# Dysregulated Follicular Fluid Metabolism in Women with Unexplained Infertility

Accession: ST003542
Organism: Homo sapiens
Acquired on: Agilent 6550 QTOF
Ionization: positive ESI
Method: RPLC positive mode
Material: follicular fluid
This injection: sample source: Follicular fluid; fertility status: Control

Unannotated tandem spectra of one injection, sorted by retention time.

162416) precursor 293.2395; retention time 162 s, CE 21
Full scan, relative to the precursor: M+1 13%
102.0898;4%,
109.0638;4%,
115.0727;3%,
124.1064;2%,
125.0568;3%,
142.1208;18%,
143.1221;3%,
160.1311;100%,
161.1334;8%,
172.8561;2%,
175.0833;2%,
177.0838;3%,
179.0310;2%,
218.1135;2%

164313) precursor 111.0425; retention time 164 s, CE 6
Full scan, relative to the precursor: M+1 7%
111.0424;100%,
111.0794;8%,
111.1134;2%

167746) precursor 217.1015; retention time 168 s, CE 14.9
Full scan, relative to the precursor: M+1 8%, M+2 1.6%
114.9814;6%,
115.9758;2%,
118.9917;2%,
140.9586;2%,
141.0473;7%,
141.0583;6%,
158.0771;4%,
158.9717;2%,
159.1542;2%,
168.0762;1%,
170.0687;2%,
175.0373;2%,
181.9929;2%,
217.1021;100%

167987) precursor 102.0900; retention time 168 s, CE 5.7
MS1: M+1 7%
102.0444;3%,
102.0585;2%,
102.0895;100%,
102.1260;10%

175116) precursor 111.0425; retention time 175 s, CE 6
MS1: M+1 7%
111.0424;100%,
111.0798;3%,
111.1134;2%

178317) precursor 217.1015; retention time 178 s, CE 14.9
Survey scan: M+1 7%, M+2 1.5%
112.0736;4%,
112.9879;1%,
117.0459;1%,
121.0995;6%,
142.1192;3%,
158.9699;5%,
198.9997;2%,
217.1010;100%

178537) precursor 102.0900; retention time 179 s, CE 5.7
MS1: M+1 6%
101.1051;3%,
102.0897;100%,
102.1257;16%

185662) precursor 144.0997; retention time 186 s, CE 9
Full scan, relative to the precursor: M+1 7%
102.0551;1%,
115.0534;1%,
117.0687;1%,
141.9789;2%,
144.0999;100%

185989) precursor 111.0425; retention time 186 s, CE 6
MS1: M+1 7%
111.0224;2%,
111.0425;100%,
111.0780;6%

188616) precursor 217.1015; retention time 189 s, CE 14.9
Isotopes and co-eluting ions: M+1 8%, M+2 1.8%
114.9817;8%,
118.9888;6%,
124.0372;6%,
186.0512;2%,
198.9998;1%,
200.1115;1%,
217.1009;100%

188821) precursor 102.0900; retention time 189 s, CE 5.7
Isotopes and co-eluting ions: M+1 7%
102.0549;1%,
102.0894;100%

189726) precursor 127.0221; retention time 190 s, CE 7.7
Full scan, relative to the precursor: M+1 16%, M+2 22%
100.0733;36%,
107.0364;92%,
109.0636;100%

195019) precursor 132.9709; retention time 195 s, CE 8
108.0403;22%,
114.9454;15%,
117.0555;24%,
119.0323;33%,
119.0821;53%,
132.9686;100%

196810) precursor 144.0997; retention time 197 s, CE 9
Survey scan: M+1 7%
100.0455;2%,
117.0668;2%,
118.0616;1%,
127.0511;2%,
144.0995;100%

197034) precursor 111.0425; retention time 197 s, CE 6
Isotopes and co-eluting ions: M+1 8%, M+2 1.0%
106.9656;1%,
111.0418;100%

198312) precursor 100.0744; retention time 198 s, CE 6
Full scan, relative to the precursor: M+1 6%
100.0744;100%,
100.1151;1%

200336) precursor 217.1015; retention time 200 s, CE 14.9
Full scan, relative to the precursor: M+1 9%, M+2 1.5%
104.9780;1%,
107.0470;2%,
110.9849;2%,
111.0423;3%,
114.9830;14%,
131.0466;3%,
156.0928;3%,
158.9694;2%,
159.9865;4%,
177.0468;3%,
197.9564;2%,
198.0526;2%,
198.9955;4%,
217.1011;100%

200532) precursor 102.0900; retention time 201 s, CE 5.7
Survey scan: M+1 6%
101.0792;5%,
102.0901;100%,
102.1254;19%,
102.3400;1%

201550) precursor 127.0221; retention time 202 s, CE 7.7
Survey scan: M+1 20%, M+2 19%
101.0270;46%,
109.0382;74%,
109.0707;7%,
127.0223;100%

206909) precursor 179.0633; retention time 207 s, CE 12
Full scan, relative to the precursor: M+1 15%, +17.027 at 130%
104.0074;9%,
105.0677;8%,
118.9851;5%,
119.0460;10%,
119.9873;8%,
120.9817;4%,
121.0221;100%,
121.0634;5%,
122.0267;6%,
124.0484;38%,
133.0986;5%,
138.0619;8%,
138.0877;4%,
161.0943;4%

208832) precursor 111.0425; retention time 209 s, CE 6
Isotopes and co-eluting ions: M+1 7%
111.0427;100%,
111.0791;8%

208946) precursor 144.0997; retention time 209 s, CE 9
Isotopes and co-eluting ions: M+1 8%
117.0563;1%,
118.0626;3%,
127.0231;2%,
142.0610;1%,
144.0992;100%

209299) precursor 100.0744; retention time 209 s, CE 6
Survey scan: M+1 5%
100.0743;100%,
100.1117;3%,
100.4813;1%

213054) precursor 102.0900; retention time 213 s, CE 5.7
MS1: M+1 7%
101.0766;15%,
102.0502;7%,
102.0902;100%,
102.1265;17%

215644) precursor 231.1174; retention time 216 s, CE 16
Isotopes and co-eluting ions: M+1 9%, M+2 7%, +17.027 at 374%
100.0737;66%,
101.0761;10%,
114.0890;12%,
114.9450;8%,
116.9937;9%,
128.0468;6%,
132.9699;7%,
133.9249;5%,
141.0670;8%,
142.9979;5%,
143.0827;11%,
148.1097;9%,
156.9917;5%,
231.1170;100%

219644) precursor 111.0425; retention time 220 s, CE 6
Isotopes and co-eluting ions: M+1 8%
111.0418;100%,
111.0774;11%,
111.3742;1%

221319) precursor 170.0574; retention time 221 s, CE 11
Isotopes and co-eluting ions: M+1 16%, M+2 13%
101.9671;4%,
111.0412;7%,
112.0743;60%,
114.0108;3%,
115.0520;19%,
122.9636;4%,
124.0716;3%,
128.9622;4%,
128.9982;4%,
129.0984;12%,
130.0837;5%,
142.0617;27%,
143.0809;4%,
170.0570;100%

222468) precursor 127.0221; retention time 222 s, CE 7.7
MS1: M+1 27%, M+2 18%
102.0210;18%,
109.0599;32%,
110.9721;7%,
112.0738;33%,
127.0223;100%

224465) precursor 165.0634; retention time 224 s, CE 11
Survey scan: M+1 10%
104.0311;2%,
108.0407;2%,
110.0580;1%,
120.0784;2%,
122.0430;3%,
124.0502;1%,
133.0516;2%,
137.0379;1%,
138.0524;10%,
139.0511;1%,
150.0386;1%,
165.0626;100%

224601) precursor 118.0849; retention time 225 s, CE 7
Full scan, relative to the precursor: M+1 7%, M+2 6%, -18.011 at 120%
101.0241;1%,
118.0848;100%

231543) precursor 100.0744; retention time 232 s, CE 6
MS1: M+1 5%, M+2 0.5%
100.0744;100%

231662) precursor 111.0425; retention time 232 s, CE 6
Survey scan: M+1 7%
110.0586;1%,
110.8885;1%,
111.0423;100%,
111.0778;8%

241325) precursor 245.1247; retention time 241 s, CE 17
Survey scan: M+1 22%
102.0899;1%,
111.0424;1%,
118.0629;18%,
120.0794;12%,
129.9912;2%,
132.0793;1%,
137.0925;2%,
143.0703;3%,
144.0786;15%,
146.0577;100%,
154.0707;2%,
170.0572;8%,
188.0673;93%,
245.1260;5%

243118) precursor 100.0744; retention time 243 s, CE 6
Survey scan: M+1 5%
100.0744;100%,
100.4430;1%

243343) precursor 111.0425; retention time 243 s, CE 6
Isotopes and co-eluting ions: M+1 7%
111.0421;100%,
111.0809;5%,
111.3999;1%

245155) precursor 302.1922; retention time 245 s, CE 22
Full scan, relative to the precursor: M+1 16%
101.0200;5%,
102.0898;100%,
103.0930;5%,
123.1146;33%,
124.1170;6%,
124.9790;14%,
145.0462;25%,
155.0814;6%,
156.0762;6%,
162.0723;11%,
173.0905;5%,
185.8811;12%,
202.1041;54%,
302.1906;61%

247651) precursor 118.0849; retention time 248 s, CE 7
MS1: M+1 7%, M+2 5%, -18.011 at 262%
117.0685;4%,
118.0631;13%,
118.0846;100%

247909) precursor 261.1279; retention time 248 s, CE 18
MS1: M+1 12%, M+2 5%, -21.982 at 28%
103.0365;2%,
113.9804;2%,
119.0830;1%,
127.0706;1%,
153.0856;2%,
154.0727;1%,
170.0887;1%,
183.0434;2%,
185.0690;1%,
190.0487;3%,
203.0486;2%,
205.0834;2%,
245.0837;3%,
261.1273;100%

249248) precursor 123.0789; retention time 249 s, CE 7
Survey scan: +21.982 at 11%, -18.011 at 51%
122.1029;3%,
123.0520;17%,
123.0796;100%,
123.1143;11%

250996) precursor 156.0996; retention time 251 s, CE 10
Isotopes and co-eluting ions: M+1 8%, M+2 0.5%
110.0949;13%,
111.1002;2%,
127.0922;1%,
138.0885;1%,
156.0998;100%

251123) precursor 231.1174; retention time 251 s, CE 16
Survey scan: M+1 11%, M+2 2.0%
101.0550;2%,
105.0673;2%,
116.9932;3%,
117.0723;2%,
125.0771;3%,
128.9975;2%,
135.0832;2%,
142.0854;3%,
143.0857;5%,
144.1194;2%,
159.0402;3%,
172.9853;2%,
185.1308;3%,
231.1163;100%

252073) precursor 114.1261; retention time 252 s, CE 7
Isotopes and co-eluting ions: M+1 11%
113.0015;2%,
113.0573;4%,
113.9623;13%,
114.0637;5%,
114.0896;75%,
114.1258;100%

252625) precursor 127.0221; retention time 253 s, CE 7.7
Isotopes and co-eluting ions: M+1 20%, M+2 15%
100.1046;72%,
109.0744;100%,
110.9666;36%

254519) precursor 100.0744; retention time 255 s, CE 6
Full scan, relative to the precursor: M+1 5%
100.0349;1%,
100.0740;100%,
100.1011;1%

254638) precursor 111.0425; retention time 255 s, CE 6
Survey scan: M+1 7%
110.0955;14%,
111.0425;100%,
111.0781;17%,
111.1317;1%

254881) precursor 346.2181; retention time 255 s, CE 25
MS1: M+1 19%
100.0738;2%,
102.0899;100%,
103.0919;2%,
117.0159;3%,
119.0457;2%,
123.1143;31%,
128.1047;9%,
130.0757;2%,
145.0480;3%,
147.1153;2%,
180.0791;3%,
201.1228;2%,
250.9013;1%,
346.2171;8%

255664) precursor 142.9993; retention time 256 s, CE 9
110.9636;80%,
114.9679;8%,
115.0500;19%,
116.1049;37%,
117.0686;100%,
143.0006;29%

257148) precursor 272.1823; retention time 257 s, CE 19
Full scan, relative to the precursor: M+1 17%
101.1049;14%,
113.0565;11%,
114.0885;14%,
115.0361;41%,
123.0398;14%,
123.1147;100%,
131.0825;15%,
133.0632;19%,
147.1146;15%,
151.0365;25%,
156.9268;14%,
175.1059;12%,
227.1723;13%,
272.1823;45%

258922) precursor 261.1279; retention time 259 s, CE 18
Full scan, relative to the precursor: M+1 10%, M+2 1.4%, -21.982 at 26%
120.0789;1%,
132.0384;1%,
142.1191;1%,
157.0156;1%,
230.0668;1%,
261.1275;100%

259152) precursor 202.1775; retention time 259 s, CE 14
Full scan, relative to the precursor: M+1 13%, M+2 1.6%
101.0161;4%,
102.0900;100%,
102.9448;8%,
103.0937;5%,
107.0831;3%,
114.9794;8%,
123.1144;8%,
127.0236;9%,
128.0460;3%,
142.9975;6%,
145.0947;3%,
146.1162;5%,
158.0614;11%,
202.1769;88%

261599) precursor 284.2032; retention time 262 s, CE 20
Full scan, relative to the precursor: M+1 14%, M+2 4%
119.0475;23%,
121.0625;19%,
123.1145;23%,
124.9952;14%,
133.0842;100%,
134.0863;26%,
134.0966;18%,
139.1090;18%,
168.9948;19%,
177.1053;24%,
182.0162;22%,
186.9033;16%,
224.0236;24%,
228.1725;14%

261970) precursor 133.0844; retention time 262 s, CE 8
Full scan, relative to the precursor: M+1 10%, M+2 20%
103.0507;66%,
104.0561;61%,
105.0674;75%,
106.0636;36%,
107.0858;40%,
114.9454;30%,
116.0457;80%,
117.0663;79%,
120.0873;100%

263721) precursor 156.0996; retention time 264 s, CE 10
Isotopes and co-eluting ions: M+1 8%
110.0951;13%,
111.0997;3%,
156.1001;100%

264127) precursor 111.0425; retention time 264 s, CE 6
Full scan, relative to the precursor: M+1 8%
110.0952;2%,
111.0422;100%,
111.0790;19%

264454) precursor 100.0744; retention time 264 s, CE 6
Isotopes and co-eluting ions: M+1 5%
100.0245;3%,
100.0748;100%,
100.1075;2%

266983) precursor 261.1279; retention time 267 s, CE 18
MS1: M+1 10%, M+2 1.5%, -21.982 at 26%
145.0957;1%,
261.1279;100%

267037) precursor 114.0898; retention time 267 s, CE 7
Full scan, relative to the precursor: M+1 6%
113.1082;2%,
114.0898;100%,
114.1259;4%,
114.1477;1%

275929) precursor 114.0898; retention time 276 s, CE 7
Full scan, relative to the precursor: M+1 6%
114.0898;100%,
114.1261;5%

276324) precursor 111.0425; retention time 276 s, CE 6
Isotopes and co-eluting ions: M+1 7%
110.0659;5%,
111.0427;100%,
111.0794;9%

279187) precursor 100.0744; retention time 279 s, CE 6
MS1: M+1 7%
100.0177;3%,
100.0744;100%
